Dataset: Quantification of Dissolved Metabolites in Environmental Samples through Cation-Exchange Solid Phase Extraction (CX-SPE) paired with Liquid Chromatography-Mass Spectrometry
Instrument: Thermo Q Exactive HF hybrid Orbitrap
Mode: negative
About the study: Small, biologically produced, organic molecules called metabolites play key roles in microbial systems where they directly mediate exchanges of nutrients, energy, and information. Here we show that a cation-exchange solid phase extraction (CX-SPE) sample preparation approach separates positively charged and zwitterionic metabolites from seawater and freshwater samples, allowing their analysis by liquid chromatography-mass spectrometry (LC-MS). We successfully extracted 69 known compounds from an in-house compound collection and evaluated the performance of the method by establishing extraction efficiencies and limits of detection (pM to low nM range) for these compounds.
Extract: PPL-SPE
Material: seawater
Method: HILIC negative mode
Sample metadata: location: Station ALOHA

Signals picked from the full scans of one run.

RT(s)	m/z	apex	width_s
573	208.935	4.3e6	47
573	210.932	1.8e6	47
573	209.934	4.6e5	47
573	225.026	3.2e5	42
574	128.998	5.1e5	19
574	223.029	3.3e5	53
575	312.909	7.2e5	37
575	329.923	2.8e5	33
577	130.995	3.5e5	42
578	197.808	5.6e5	4
578	195.811	4.5e5	4
578	160.841	4.2e5	4
578	162.839	4.0e5	4
578	199.805	2.9e5	5
581	196.065	1.7e6	52
581	332.917	5.1e5	33
581	128.998	4.8e5	23
581	96.921	4.5e5	25
582	247.061	3.7e5	51
583	257.940	3.9e5	61
583	258.922	6.1e5	33
587	96.921	5.0e5	5
588	246.058	4.9e6	52
588	248.055	1.9e6	51
588	330.920	1.1e6	33
595	61.987	5.9e6	43
595	96.969	2.4e6	45
595	96.921	5.0e5	11
595	88.003	2.8e5	36
596	94.924	3.0e6	38
596	72.942	7.9e5	36
597	92.927	4.3e6	39
597	70.945	9.0e5	38
597	88.003	3.1e5	6
597	184.007	2.9e5	40
600	140.071	2.9e5	7
601	286.913	1.2e6	45
602	288.910	4.6e5	8
603	167.057	6.1e5	70
613	166.054	1.1e7	68
613	168.050	4.9e5	65
616	66.009	3.1e5	15
616	61.001	2.8e5	19
617	61.987	2.5e6	8
617	128.032	1.6e6	12
622	61.987	2.2e6	15
624	61.001	4.1e5	55
637	61.987	2.1e6	9
642	129.018	4.0e5	19
644	80.964	5.9e5	65
652	82.029	5.5e5	71
652	120.056	5.3e5	14
652	195.051	3.2e5	89
654	155.009	3.6e5	10
656	61.987	2.3e6	61
656	65.013	7.4e5	14
656	66.009	3.1e5	12
661	232.925	8.6e5	158
663	135.944	6.2e5	97
664	154.947	2.3e6	105
671	77.969	3.2e5	158
673	94.980	2.7e7	200
673	172.957	5.0e6	171
673	95.979	1.5e6	182
673	96.976	9.6e5	156
673	174.954	3.4e5	153
684	80.964	6.7e5	21
692	351.042	1.3e6	22
692	121.029	5.2e5	74
693	80.964	5.9e5	17
696	165.019	1.3e6	69
697	61.017	2.8e5	5
699	145.051	1.1e6	13
699	92.024	7.6e5	29
699	120.056	7.2e5	29
699	131.036	6.4e5	22
699	105.045	6.1e5	30
699	118.040	5.3e5	22
699	122.035	4.3e5	26
699	66.009	3.7e5	4
699	186.078	3.7e5	28
699	162.067	3.1e5	13
702	173.957	5.4e5	155
713	61.987	2.1e6	50
729	136.051	4.6e5	21
729	66.009	4.1e5	5
729	122.035	3.3e5	21
739	61.001	2.8e5	11
742	80.964	6.1e5	78
755	147.029	4.6e5	33
756	61.001	4.4e5	124
758	389.127	4.9e5	12
759	353.150	3.9e6	12
759	352.147	5.6e5	12
759	416.146	3.5e5	11
759	122.035	3.4e5	18
759	66.009	2.8e5	21
760	375.132	3.1e5	12
763	61.987	1.9e6	12
763	90.009	3.0e5	12
